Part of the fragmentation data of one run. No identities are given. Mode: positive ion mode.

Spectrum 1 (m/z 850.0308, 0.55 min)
peakList = {
    245.9365: 5,
    376.9496: 3,
    431.9475: 6,
    451.9561: 3,
    461.0087: 4,
    468.2738: 4,
    487.5201: 3,
    525.5123: 3,
    563.9608: 7,
    583.9731: 3,
    655.8872: 4,
    655.9689: 7,
    675.9789: 9,
    676.9785: 3,
    693.9607: 3,
    793.0293: 4,
    807.8470: 5,
    807.9300: 6,
    808.0002: 100,
    808.9963: 15,
    810.0032: 4,
    828.0052: 3
}

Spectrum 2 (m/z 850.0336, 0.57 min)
peakList = {
    156.1007: 3,
    173.9865: 3,
    175.9867: 4,
    181.9576: 3,
    245.9393: 3,
    248.9126: 5,
    368.9856: 4,
    431.9551: 5,
    492.8513: 3,
    543.9609: 8,
    563.9593: 4,
    635.9758: 6,
    637.9233: 3,
    655.9789: 5,
    675.9688: 8,
    729.5256: 4,
    807.7278: 3,
    807.8306: 4,
    807.9991: 100,
    808.9962: 14,
    810.0037: 4,
    850.0446: 19
}

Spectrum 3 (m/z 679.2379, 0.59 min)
peakList = {
    191.0307: 6,
    314.8752: 6,
    337.1063: 56,
    338.1085: 6,
    339.1066: 5,
    361.8645: 6,
    365.1347: 100,
    366.0580: 4,
    366.1381: 17,
    377.9985: 5,
    381.0201: 4,
    386.4752: 4,
    408.8736: 4,
    453.9878: 4,
    486.4907: 4,
    514.7532: 4,
    526.8960: 4,
    535.0794: 5,
    549.3689: 4,
    558.2123: 4,
    573.5267: 6,
    635.1287: 6
}

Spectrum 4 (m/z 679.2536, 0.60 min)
peakList = {
    169.0849: 4,
    249.0543: 4,
    292.1265: 5,
    321.9116: 4,
    326.9858: 3,
    337.1028: 49,
    338.1068: 12,
    340.1435: 4,
    365.0498: 4,
    365.1349: 100,
    366.1395: 23,
    396.0974: 4,
    400.9614: 4,
    455.9527: 4,
    472.9410: 4,
    495.1285: 4,
    501.4816: 4,
    537.9515: 4,
    540.9193: 5,
    618.1607: 5,
    638.0487: 4,
    640.0142: 6
}

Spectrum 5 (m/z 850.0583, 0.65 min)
peakList = {
    123.0517: 3,
    227.0660: 4,
    233.0727: 3,
    243.9359: 4,
    245.9359: 8,
    306.8568: 3,
    317.9483: 3,
    372.1105: 3,
    375.9104: 3,
    376.0233: 3,
    431.9612: 3,
    543.9522: 3,
    583.9716: 4,
    656.0562: 3,
    675.9263: 3,
    675.9695: 6,
    718.8975: 3,
    808.0020: 100,
    808.9034: 4,
    808.9980: 15,
    810.0168: 6,
    850.0471: 24
}

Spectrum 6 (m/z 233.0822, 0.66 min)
peakList = {
    86.0964: 64,
    87.0956: 44,
    105.0310: 46,
    133.0274: 50,
    133.1097: 52,
    134.0309: 52,
    144.0537: 48,
    163.0763: 100,
    171.1118: 42,
    178.9998: 42,
    181.0367: 52,
    187.0312: 54,
    191.0554: 36,
    192.1258: 46,
    196.9675: 32,
    197.1145: 36,
    215.0224: 66,
    223.1434: 38,
    225.0158: 66
}

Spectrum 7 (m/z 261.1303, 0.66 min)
peakList = {
    84.0448: 13,
    86.0925: 11,
    87.0971: 5,
    97.0246: 6,
    97.0640: 6,
    101.0518: 5,
    132.1030: 9,
    134.9917: 4,
    160.0643: 7,
    170.0614: 6,
    171.1104: 6,
    203.1249: 5,
    209.1220: 5,
    215.0516: 7,
    219.0508: 5,
    229.1439: 5,
    233.0666: 5,
    243.1332: 27,
    244.1366: 11,
    246.1751: 5,
    254.9025: 4,
    261.1303: 100
}

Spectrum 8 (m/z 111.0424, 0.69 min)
peakList = {
    77.9832: 12,
    87.0052: 21,
    89.0030: 10,
    96.0093: 67,
    97.0070: 11,
    99.0127: 13,
    102.9379: 11,
    106.0125: 9,
    108.0166: 10,
    111.0432: 100
}

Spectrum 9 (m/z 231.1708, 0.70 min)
peakList = {
    86.0472: 5,
    86.0950: 69,
    87.0980: 11,
    105.0326: 13,
    116.0702: 10,
    118.0911: 10,
    132.0993: 14,
    137.0667: 5,
    153.0530: 6,
    167.1096: 6,
    174.0175: 6,
    179.0066: 7,
    184.0305: 8,
    185.0364: 5,
    186.1681: 7,
    187.1247: 7,
    187.1492: 8,
    209.0682: 14,
    212.0923: 7,
    214.0872: 9,
    219.0725: 8,
    231.1710: 100
}

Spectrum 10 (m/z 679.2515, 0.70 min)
peakList = {
    176.9608: 5,
    215.0191: 5,
    282.8956: 5,
    302.0365: 4,
    328.8036: 4,
    337.1053: 48,
    338.1105: 10,
    365.1371: 100,
    366.1436: 15,
    423.9245: 4,
    452.4477: 5,
    456.9965: 4,
    467.7473: 4,
    478.2006: 5,
    483.0117: 3,
    500.5322: 4,
    507.9500: 5,
    521.1030: 4,
    521.9155: 4,
    527.1510: 4,
    549.1802: 4,
    584.3651: 5
}

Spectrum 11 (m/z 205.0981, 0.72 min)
peakList = {
    105.0319: 6,
    111.0429: 9,
    118.0662: 10,
    119.0351: 11,
    141.0508: 7,
    144.0795: 16,
    146.0544: 11,
    147.0696: 10,
    150.9695: 6,
    159.0847: 8,
    160.0741: 9,
    165.1168: 7,
    169.0617: 7,
    169.0866: 13,
    170.0574: 12,
    178.9975: 6,
    187.0984: 9,
    187.9961: 11,
    188.0688: 100,
    189.0783: 10,
    197.9159: 10,
    205.0997: 12
}

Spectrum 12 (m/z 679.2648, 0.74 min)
peakList = {
    235.0414: 4,
    239.0975: 4,
    290.9259: 3,
    301.0996: 3,
    335.1566: 4,
    337.0426: 4,
    337.1049: 80,
    338.1128: 4,
    339.1082: 3,
    340.1054: 4,
    347.8824: 4,
    362.8779: 4,
    365.1015: 11,
    365.1358: 100,
    365.2923: 4,
    366.1394: 23,
    428.4459: 4,
    522.0149: 3,
    528.5656: 4,
    544.0027: 5,
    569.0087: 3,
    637.5320: 4
}

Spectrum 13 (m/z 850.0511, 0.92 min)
peakList = {
    183.0974: 5,
    245.9372: 7,
    324.9365: 7,
    348.9736: 4,
    419.8582: 5,
    431.9386: 4,
    451.9581: 7,
    479.3590: 5,
    483.1199: 4,
    523.9559: 4,
    524.9711: 6,
    543.9734: 7,
    582.1031: 4,
    595.0063: 6,
    655.9742: 9,
    675.9869: 16,
    693.9727: 4,
    695.9797: 4,
    808.0009: 100,
    808.9997: 24,
    810.0118: 5,
    850.0479: 45
}

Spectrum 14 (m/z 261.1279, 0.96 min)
peakList = {
    83.0509: 7,
    111.0552: 7,
    125.0983: 7,
    143.0929: 6,
    165.0402: 7,
    169.9899: 7,
    171.0912: 11,
    179.0816: 8,
    181.0300: 5,
    186.0207: 8,
    214.0173: 5,
    214.1001: 5,
    215.0460: 6,
    221.0515: 6,
    225.0208: 5,
    233.0697: 4,
    242.8855: 5,
    244.1426: 6,
    245.0689: 5,
    261.1296: 100
}

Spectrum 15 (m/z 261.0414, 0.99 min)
peakList = {
    88.0391: 35,
    107.0886: 100,
    116.0693: 39,
    132.1019: 46,
    134.9980: 35,
    140.1541: 52,
    143.1057: 39,
    151.1111: 39,
    179.0351: 69,
    179.0741: 50,
    179.8966: 41,
    183.1034: 48,
    209.1566: 48,
    215.0320: 70,
    217.0745: 35,
    219.0282: 50,
    223.0537: 46,
    232.0403: 37,
    242.1793: 37,
    243.0319: 41,
    243.1375: 39,
    245.0761: 52
}

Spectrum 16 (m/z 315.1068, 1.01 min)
peakList = {
    95.9590: 2,
    105.0331: 13,
    106.0664: 1,
    128.8888: 1,
    149.0589: 100,
    150.0613: 11,
    167.0366: 1,
    181.0528: 2,
    183.1011: 1,
    254.0582: 1,
    261.0724: 1,
    279.9606: 1
}

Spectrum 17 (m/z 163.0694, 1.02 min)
peakList = {
    81.0688: 25,
    97.9870: 16,
    100.0361: 32,
    104.0535: 31,
    105.0309: 100,
    115.0411: 21,
    130.0462: 29,
    145.0829: 28,
    160.0695: 30,
    161.0866: 16
}

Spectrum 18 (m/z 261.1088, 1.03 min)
peakList = {
    123.0786: 35,
    125.0918: 53,
    143.1065: 65,
    144.9941: 43,
    171.0177: 38,
    171.0834: 47,
    173.0187: 45,
    175.0074: 33,
    177.1344: 33,
    186.0547: 53,
    190.9668: 100,
    211.0353: 38,
    214.9292: 47,
    215.0794: 40,
    217.0607: 45,
    227.0912: 32,
    231.0317: 40,
    233.0719: 40,
    238.9274: 32,
    239.0171: 67,
    239.0705: 37,
    243.0756: 48
}

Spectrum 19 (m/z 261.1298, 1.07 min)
peakList = {
    84.0445: 3,
    86.0943: 3,
    105.0322: 4,
    125.0909: 3,
    143.1024: 3,
    144.9631: 4,
    170.1112: 3,
    171.0493: 3,
    173.1325: 3,
    173.9898: 2,
    183.1015: 3,
    185.1281: 3,
    188.9699: 6,
    199.1187: 3,
    216.9348: 3,
    219.0333: 3,
    229.0166: 4,
    237.0409: 3,
    261.1298: 100
}

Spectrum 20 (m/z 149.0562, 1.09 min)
peakList = {
    88.9925: 1,
    89.9440: 1,
    95.0603: 1,
    97.9925: 1,
    99.0978: 1,
    104.0030: 1,
    105.0325: 12,
    106.0321: 2,
    107.0464: 1,
    108.9602: 1,
    121.0721: 1,
    126.0401: 1,
    132.0068: 1,
    132.0447: 1,
    149.0593: 100
}

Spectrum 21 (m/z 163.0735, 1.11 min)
peakList = {
    97.9651: 7,
    105.0088: 7,
    105.0331: 46,
    117.0530: 13,
    131.0536: 7,
    146.0870: 10,
    163.0747: 100
}

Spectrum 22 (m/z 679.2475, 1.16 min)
peakList = {
    227.0583: 4,
    256.9840: 3,
    271.9699: 5,
    326.9841: 3,
    337.1053: 25,
    338.1052: 3,
    340.1114: 4,
    347.7443: 4,
    365.0994: 13,
    365.1358: 100,
    366.1354: 18,
    367.1420: 5,
    455.5335: 4,
    478.0573: 3,
    478.4287: 6,
    484.1281: 3,
    520.5432: 3,
    529.9819: 4,
    558.8255: 3,
    561.2064: 3,
    612.7335: 3,
    639.9940: 6
}

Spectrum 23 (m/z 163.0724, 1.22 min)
peakList = {
    91.0477: 6,
    94.8666: 11,
    98.9808: 6,
    105.0346: 39,
    105.0703: 5,
    116.9707: 8,
    117.0387: 10,
    123.0183: 7,
    163.0742: 100
}

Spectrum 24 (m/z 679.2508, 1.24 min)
peakList = {
    149.0705: 4,
    150.0605: 2,
    240.0758: 2,
    303.1318: 3,
    317.1985: 4,
    337.1043: 48,
    338.1007: 7,
    339.1102: 4,
    361.9109: 3,
    365.0316: 2,
    365.1357: 100,
    365.9323: 4,
    366.0972: 7,
    366.1362: 15,
    367.1466: 3,
    414.4752: 3,
    432.9237: 3,
    491.7671: 3,
    531.5427: 4,
    574.0656: 3,
    611.1678: 2,
    628.6124: 3
}

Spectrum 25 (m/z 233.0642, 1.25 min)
peakList = {
    93.0667: 44,
    105.0329: 67,
    118.9427: 32,
    164.9863: 31,
    179.0003: 54,
    197.0125: 100,
    197.0827: 39,
    209.0656: 44,
    210.9691: 26,
    215.0246: 25,
    216.1116: 22,
    218.0724: 35,
    231.1567: 49
}

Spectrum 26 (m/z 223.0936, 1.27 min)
peakList = {
    97.0600: 7,
    106.0277: 8,
    121.0266: 6,
    137.0594: 6,
    140.0295: 10,
    151.0372: 7,
    154.9412: 5,
    157.0738: 7,
    165.0474: 7,
    167.0892: 9,
    169.1067: 6,
    181.0419: 7,
    183.9167: 5,
    187.9974: 7,
    195.9239: 6,
    219.8801: 5,
    223.0951: 100
}

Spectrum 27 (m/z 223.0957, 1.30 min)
peakList = {
    97.9914: 4,
    121.0627: 3,
    137.9597: 6,
    138.9883: 4,
    141.9586: 4,
    155.9768: 3,
    169.0457: 5,
    177.0015: 3,
    177.0529: 5,
    183.1041: 8,
    189.0974: 5,
    197.0133: 4,
    197.0990: 6,
    199.9982: 3,
    205.0799: 7,
    205.1237: 5,
    218.9526: 4,
    219.0542: 4,
    220.8790: 6,
    223.0929: 100
}

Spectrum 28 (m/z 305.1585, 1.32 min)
peakList = {
    107.9686: 46,
    123.0433: 65,
    154.8540: 61,
    172.0699: 65,
    179.0018: 78,
    191.0709: 48,
    203.1350: 37,
    223.0964: 39,
    230.0853: 67,
    234.9908: 76,
    239.0632: 50,
    247.0881: 48,
    250.9788: 39,
    253.1045: 76,
    259.0558: 52,
    263.9842: 100,
    265.0169: 37,
    277.1138: 41,
    283.0335: 37,
    285.1076: 52,
    289.2291: 48,
    303.1418: 63
}

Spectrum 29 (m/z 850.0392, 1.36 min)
peakList = {
    129.0496: 3,
    175.9894: 5,
    189.9890: 3,
    236.9582: 3,
    246.9299: 3,
    289.9374: 3,
    338.9522: 3,
    385.9879: 4,
    431.9447: 3,
    446.7970: 4,
    542.0042: 3,
    543.9663: 4,
    598.9855: 3,
    637.0435: 4,
    646.9684: 4,
    675.9927: 7,
    694.0016: 3,
    808.0010: 100,
    808.2047: 4,
    809.0082: 21,
    812.0681: 3,
    850.0441: 35
}

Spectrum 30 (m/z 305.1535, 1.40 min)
peakList = {
    85.0999: 4,
    105.0319: 5,
    120.0422: 4,
    130.0842: 4,
    133.0363: 9,
    141.0695: 4,
    150.1163: 7,
    161.9576: 4,
    179.0030: 5,
    180.9034: 5,
    193.9792: 6,
    215.9066: 5,
    231.0664: 6,
    238.9388: 6,
    244.9541: 4,
    254.9257: 4,
    256.9143: 5,
    256.9364: 5,
    257.0435: 5,
    277.0954: 4,
    287.0332: 5,
    305.1580: 100
}

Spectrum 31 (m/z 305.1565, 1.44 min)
peakList = {
    105.0331: 4,
    123.0803: 8,
    130.0771: 5,
    140.0612: 5,
    147.1141: 5,
    150.9849: 7,
    171.0923: 5,
    184.0268: 5,
    191.1149: 5,
    204.8903: 5,
    229.1951: 7,
    232.0972: 6,
    254.0261: 6,
    260.1160: 5,
    260.1454: 5,
    264.1640: 7,
    267.0910: 10,
    270.2743: 5,
    271.1205: 4,
    288.1156: 4,
    303.0963: 7,
    305.1588: 100
}

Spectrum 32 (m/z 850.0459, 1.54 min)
peakList = {
    83.0189: 4,
    162.0174: 3,
    204.0241: 4,
    243.9411: 3,
    245.9314: 3,
    246.9220: 3,
    403.0901: 3,
    431.9445: 4,
    432.9395: 3,
    441.0179: 3,
    481.0594: 3,
    515.5616: 3,
    543.9721: 4,
    563.9652: 5,
    588.5409: 3,
    646.5093: 3,
    675.9829: 5,
    693.9897: 3,
    808.0027: 100,
    809.0076: 18,
    809.9935: 7,
    850.0495: 13
}

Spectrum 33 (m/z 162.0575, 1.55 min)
peakList = {
    95.0475: 8,
    97.9658: 6,
    97.9937: 9,
    105.0331: 23,
    116.0483: 12,
    130.0444: 8,
    134.0586: 6,
    144.0435: 6,
    162.0540: 100
}

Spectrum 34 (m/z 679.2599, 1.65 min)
peakList = {
    141.0394: 4,
    166.0851: 4,
    197.9607: 4,
    245.0485: 3,
    291.0731: 4,
    292.0030: 5,
    306.9553: 3,
    337.0625: 3,
    337.1045: 39,
    338.1049: 13,
    355.9829: 5,
    362.0763: 5,
    365.0746: 5,
    365.1342: 100,
    366.1432: 16,
    396.2293: 4,
    414.4290: 5,
    430.9862: 4,
    470.4823: 4,
    535.5156: 4,
    581.6868: 4,
    591.1160: 4
}

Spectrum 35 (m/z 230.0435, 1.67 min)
peakList = {
    97.0978: 6,
    99.0431: 8,
    109.0674: 6,
    113.9616: 7,
    124.0757: 9,
    136.0772: 7,
    149.0616: 14,
    157.1033: 6,
    158.9700: 6,
    160.9879: 7,
    165.1341: 8,
    169.0471: 10,
    186.0091: 5,
    195.1070: 12,
    196.0858: 7,
    202.0486: 11,
    205.1021: 7,
    207.9397: 9,
    211.0972: 6,
    218.0702: 13,
    219.0305: 7,
    230.0414: 100
}

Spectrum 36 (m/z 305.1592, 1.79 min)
peakList = {
    118.9987: 2,
    122.0945: 3,
    135.0155: 4,
    137.0580: 11,
    167.1111: 3,
    171.0430: 3,
    183.0230: 2,
    194.9482: 2,
    194.9743: 2,
    201.0399: 3,
    205.0942: 2,
    210.9177: 2,
    213.9573: 2,
    215.0292: 3,
    224.0752: 5,
    251.0081: 4,
    265.0274: 2,
    268.0620: 4,
    289.2755: 4,
    292.2063: 3,
    303.1056: 3,
    305.1562: 100
}

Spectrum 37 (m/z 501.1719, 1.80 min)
peakList = {
    155.0295: 78,
    169.0479: 60,
    193.0405: 100,
    203.0663: 63,
    213.0284: 57,
    215.1416: 57,
    267.0618: 70,
    268.9334: 75,
    277.1144: 65,
    282.0008: 65,
    282.9795: 75,
    283.0162: 67,
    339.0840: 65,
    360.1329: 75,
    376.0220: 70,
    389.0856: 60,
    390.8723: 83,
    399.0504: 70,
    427.0809: 72,
    442.0805: 60,
    472.8527: 70,
    475.0641: 72
}

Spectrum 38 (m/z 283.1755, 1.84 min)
peakList = {
    89.0593: 61,
    90.9038: 7,
    111.0831: 12,
    131.0739: 10,
    133.0862: 100,
    135.0943: 9,
    141.0467: 9,
    151.0941: 12,
    155.9876: 7,
    177.0599: 9,
    177.1082: 25,
    178.1311: 13,
    213.0513: 12,
    222.9912: 11,
    223.0557: 8,
    239.1446: 12,
    260.0338: 9,
    261.0465: 11,
    265.1430: 9,
    270.0649: 10,
    271.0677: 11,
    273.1697: 8
}

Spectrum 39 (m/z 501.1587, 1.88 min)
peakList = {
    95.0513: 10,
    137.0599: 5,
    140.0641: 6,
    182.8318: 5,
    184.0694: 7,
    187.0188: 7,
    207.0462: 7,
    212.9581: 7,
    223.0216: 6,
    258.1479: 10,
    259.0090: 7,
    267.0283: 5,
    303.0030: 5,
    337.9760: 6,
    366.8630: 6,
    382.9424: 6,
    455.2265: 6,
    455.4975: 6,
    470.9827: 6,
    492.0433: 7,
    499.1755: 17,
    501.1552: 100
}

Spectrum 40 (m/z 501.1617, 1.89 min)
peakList = {
    111.0786: 6,
    122.0346: 7,
    126.0535: 6,
    136.9270: 6,
    150.0603: 6,
    163.0494: 7,
    179.0007: 6,
    185.0770: 6,
    190.0430: 7,
    204.0912: 7,
    233.0475: 7,
    239.0114: 6,
    291.0679: 6,
    346.2150: 6,
    350.9970: 8,
    399.1233: 8,
    465.1980: 6,
    467.1699: 7,
    471.1057: 9,
    481.1810: 7,
    499.1812: 11,
    501.1562: 100
}

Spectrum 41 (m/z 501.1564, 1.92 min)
peakList = {
    137.0575: 15,
    187.0792: 5,
    195.0584: 7,
    196.0501: 6,
    223.0271: 6,
    242.0542: 5,
    246.9836: 5,
    262.1062: 5,
    283.0645: 5,
    285.1243: 6,
    294.9879: 5,
    296.1265: 6,
    301.1385: 5,
    319.0181: 5,
    369.1263: 5,
    383.1603: 6,
    389.4692: 5,
    392.8518: 5,
    456.1477: 5,
    465.0096: 5,
    499.1636: 8,
    501.1610: 100
}

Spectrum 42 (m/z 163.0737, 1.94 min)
peakList = {
    89.0544: 7,
    105.0324: 100,
    119.0853: 6,
    123.0394: 7,
    124.0472: 8,
    141.0300: 6,
    147.0368: 5,
    161.0175: 6,
    163.0739: 89
}

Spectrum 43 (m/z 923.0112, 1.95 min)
peakList = {
    229.9223: 7,
    245.9341: 8,
    247.9323: 14,
    250.9129: 8,
    319.9327: 10,
    321.9269: 18,
    341.9344: 7,
    342.9185: 5,
    433.9437: 7,
    451.9530: 4,
    453.9513: 13,
    454.9330: 5,
    545.9546: 7,
    565.9613: 21,
    566.9555: 4,
    657.9705: 7,
    675.9780: 6,
    677.9751: 47,
    678.9716: 8,
    789.9900: 59,
    790.9922: 15,
    923.0141: 100
}

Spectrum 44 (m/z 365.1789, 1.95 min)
peakList = {
    101.0589: 12,
    138.0553: 12,
    151.0729: 13,
    151.1179: 14,
    153.0903: 15,
    159.0340: 16,
    165.0764: 14,
    167.0687: 15,
    185.0796: 36,
    208.0865: 11,
    230.0654: 21,
    250.1537: 14,
    261.1039: 11,
    262.0370: 15,
    292.0922: 12,
    317.0955: 14,
    322.1078: 11,
    323.0226: 11,
    323.0819: 13,
    347.1634: 57,
    363.1496: 14,
    365.1750: 100
}

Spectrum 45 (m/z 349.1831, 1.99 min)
peakList = {
    103.0373: 3,
    123.1088: 4,
    125.0606: 13,
    139.0364: 7,
    153.0209: 5,
    153.0559: 36,
    154.0574: 15,
    157.0894: 3,
    163.0752: 4,
    167.0691: 4,
    185.0799: 100,
    186.0817: 16,
    193.0798: 3,
    197.0057: 6,
    210.0841: 4,
    226.0488: 3,
    295.1219: 4,
    301.0970: 3,
    332.1778: 4,
    347.1331: 4,
    347.1595: 5,
    349.1846: 98
}

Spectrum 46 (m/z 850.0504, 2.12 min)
peakList = {
    124.0430: 5,
    227.9234: 7,
    228.0638: 5,
    234.9701: 7,
    245.9342: 5,
    299.9286: 6,
    319.9328: 6,
    359.9470: 5,
    431.9400: 8,
    439.7981: 5,
    451.9613: 6,
    524.9669: 5,
    659.4996: 5,
    661.8942: 5,
    675.9669: 7,
    696.0011: 7,
    728.0334: 5,
    807.0958: 5,
    808.0019: 100,
    809.0089: 11,
    809.9952: 6,
    850.0462: 23
}

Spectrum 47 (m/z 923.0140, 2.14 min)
peakList = {
    229.9222: 7,
    245.9376: 7,
    247.9327: 13,
    250.9140: 7,
    299.9305: 5,
    319.9352: 7,
    321.9299: 17,
    341.9349: 5,
    342.9174: 5,
    431.9463: 5,
    433.9432: 7,
    453.9469: 8,
    545.9600: 7,
    565.9601: 21,
    566.9545: 4,
    657.9680: 4,
    675.9743: 4,
    677.9758: 46,
    678.9764: 6,
    789.9903: 57,
    790.9984: 9,
    923.0125: 100
}

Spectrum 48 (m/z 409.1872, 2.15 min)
peakList = {
    126.9135: 8,
    154.9441: 8,
    157.0776: 6,
    158.1083: 7,
    195.0717: 7,
    210.0777: 6,
    210.1237: 6,
    211.1049: 6,
    226.1180: 8,
    260.0574: 6,
    275.1625: 6,
    281.0713: 6,
    281.1704: 7,
    323.1886: 7,
    344.8322: 8,
    349.1902: 7,
    366.1572: 8,
    367.0273: 6,
    391.1475: 7,
    391.1862: 15,
    392.1949: 6,
    409.1858: 100
}

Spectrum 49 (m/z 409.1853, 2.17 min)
peakList = {
    85.0983: 6,
    100.8540: 5,
    116.0691: 5,
    139.0451: 7,
    149.0641: 6,
    164.0955: 6,
    181.0436: 5,
    213.1234: 5,
    219.0409: 5,
    219.0985: 6,
    239.9368: 5,
    243.0930: 5,
    245.0518: 5,
    245.7831: 6,
    249.1997: 6,
    301.0775: 6,
    308.8955: 5,
    391.1064: 6,
    391.1946: 28,
    392.1933: 5,
    407.1646: 11,
    409.1860: 100
}

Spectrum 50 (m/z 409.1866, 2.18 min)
peakList = {
    84.0792: 10,
    120.0715: 12,
    125.0701: 12,
    149.0245: 9,
    155.0884: 9,
    183.1601: 13,
    189.1273: 11,
    192.0760: 8,
    229.0209: 15,
    265.9221: 9,
    269.1248: 10,
    278.1333: 8,
    291.0979: 10,
    292.1261: 14,
    295.8549: 16,
    328.1357: 11,
    329.0527: 10,
    331.6908: 9,
    345.1630: 12,
    391.1927: 100,
    407.1949: 21,
    407.6562: 13
}

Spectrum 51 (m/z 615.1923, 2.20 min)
peakList = {
    127.0701: 3,
    137.0941: 3,
    173.0639: 3,
    241.1603: 4,
    253.0027: 3,
    261.0601: 4,
    300.1591: 3,
    301.0743: 14,
    311.0439: 4,
    337.1039: 100,
    338.1088: 22,
    339.0740: 3,
    339.1034: 4,
    355.1158: 3,
    355.1811: 4,
    357.1939: 3,
    365.1318: 3,
    386.1777: 4,
    407.0518: 4,
    415.1324: 3,
    423.1668: 3,
    552.2560: 3
}

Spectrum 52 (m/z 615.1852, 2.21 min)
peakList = {
    115.0367: 3,
    149.0587: 4,
    175.0343: 3,
    215.0798: 3,
    249.9015: 3,
    257.9167: 4,
    263.8408: 3,
    289.0661: 3,
    301.0738: 14,
    301.1126: 3,
    302.0689: 3,
    317.1393: 3,
    337.1037: 100,
    338.1033: 15,
    339.1169: 4,
    408.9593: 4,
    416.0681: 3,
    467.9727: 3,
    509.1750: 3,
    512.4236: 5,
    520.7902: 3,
    533.5465: 3
}

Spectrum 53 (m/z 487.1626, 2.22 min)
peakList = {
    123.0817: 6,
    149.0617: 8,
    169.0937: 6,
    199.0593: 12,
    209.0789: 53,
    210.0784: 7,
    215.1253: 7,
    226.0392: 7,
    233.0721: 7,
    241.0358: 8,
    243.0607: 7,
    256.0931: 6,
    259.9188: 7,
    261.0710: 15,
    269.9048: 9,
    270.1017: 7,
    299.1503: 11,
    301.0750: 100,
    302.0780: 21,
    303.0697: 11,
    314.1083: 7,
    338.0689: 8
}

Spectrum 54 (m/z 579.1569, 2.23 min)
peakList = {
    169.1971: 7,
    199.0629: 8,
    211.0921: 7,
    265.1174: 6,
    266.1331: 6,
    267.1631: 6,
    279.0908: 11,
    301.0734: 100,
    301.1611: 6,
    302.0784: 7,
    302.9169: 7,
    307.1592: 7,
    317.0044: 7,
    337.1042: 30,
    365.1285: 6,
    366.1329: 8,
    416.1307: 6,
    416.1569: 7,
    418.0048: 6,
    469.5445: 6,
    479.1035: 7,
    546.0424: 7
}

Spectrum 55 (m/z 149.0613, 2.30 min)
peakList = {
    84.9596: 2,
    99.0013: 2,
    105.0335: 17,
    105.0674: 2,
    106.0353: 2,
    118.9952: 2,
    123.0788: 2,
    149.0600: 100
}

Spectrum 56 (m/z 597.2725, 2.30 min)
peakList = {
    207.0676: 7,
    232.0589: 9,
    265.1430: 19,
    281.1333: 19,
    282.1322: 11,
    283.1506: 100,
    284.1541: 39,
    285.0798: 7,
    329.1707: 7,
    335.0973: 10,
    337.1009: 50,
    338.1089: 14,
    358.1007: 7,
    367.0170: 7,
    385.3287: 8,
    389.0885: 13,
    402.0968: 7,
    459.0495: 8,
    490.7022: 9,
    498.4722: 8,
    506.1183: 7,
    514.6975: 7
}

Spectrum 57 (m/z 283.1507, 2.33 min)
peakList = {
    105.0281: 3,
    106.0727: 2,
    119.0530: 2,
    120.0859: 2,
    129.0987: 2,
    135.0821: 3,
    162.0641: 2,
    166.0728: 2,
    223.0647: 2,
    230.9776: 2,
    231.1456: 2,
    233.0647: 2,
    245.0810: 2,
    247.0918: 3,
    249.1215: 2,
    251.0887: 2,
    263.1371: 2,
    265.1439: 12,
    266.1349: 2,
    268.0726: 3,
    281.1324: 13,
    283.1527: 100
}

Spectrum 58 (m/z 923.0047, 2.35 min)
peakList = {
    229.9225: 9,
    245.9376: 6,
    247.9317: 11,
    250.9112: 4,
    299.9244: 4,
    319.9319: 6,
    321.9290: 17,
    341.9316: 5,
    342.9181: 5,
    431.9493: 6,
    433.9420: 7,
    453.9486: 11,
    543.9615: 4,
    545.9551: 6,
    565.9604: 17,
    566.9589: 7,
    657.9719: 6,
    677.9759: 45,
    678.9766: 7,
    789.9896: 59,
    790.9914: 10,
    923.0130: 100
}

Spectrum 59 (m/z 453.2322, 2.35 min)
peakList = {
    85.0495: 8,
    120.0843: 9,
    137.0643: 9,
    165.0519: 14,
    203.0726: 9,
    207.0341: 8,
    228.1271: 8,
    261.0219: 10,
    265.1412: 12,
    320.1145: 9,
    330.1045: 10,
    346.1016: 9,
    391.1984: 9,
    409.1686: 9,
    410.1180: 9,
    435.1899: 9,
    435.2214: 33,
    436.2254: 13,
    439.0031: 9,
    451.0415: 11,
    451.2157: 12,
    453.2277: 100
}

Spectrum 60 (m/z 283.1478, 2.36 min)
peakList = {
    83.0468: 2,
    127.0705: 2,
    145.1094: 3,
    149.0608: 2,
    163.0683: 2,
    167.0748: 2,
    175.0418: 2,
    184.9932: 2,
    202.1208: 3,
    205.1626: 2,
    223.1333: 2,
    224.0850: 3,
    233.1136: 3,
    237.1301: 2,
    240.1507: 2,
    258.9266: 2,
    261.0305: 3,
    263.1322: 2,
    265.1424: 16,
    266.1464: 8,
    281.1328: 4,
    283.1512: 100
}

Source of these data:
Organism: Homo sapiens
Mass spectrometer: maXis
Study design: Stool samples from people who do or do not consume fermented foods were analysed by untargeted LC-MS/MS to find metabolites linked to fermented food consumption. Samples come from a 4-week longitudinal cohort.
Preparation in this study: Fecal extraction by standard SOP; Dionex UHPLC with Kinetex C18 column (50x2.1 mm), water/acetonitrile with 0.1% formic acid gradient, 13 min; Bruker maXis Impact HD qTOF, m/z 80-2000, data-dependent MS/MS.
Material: feces
Data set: Danone fermentation study
Accession: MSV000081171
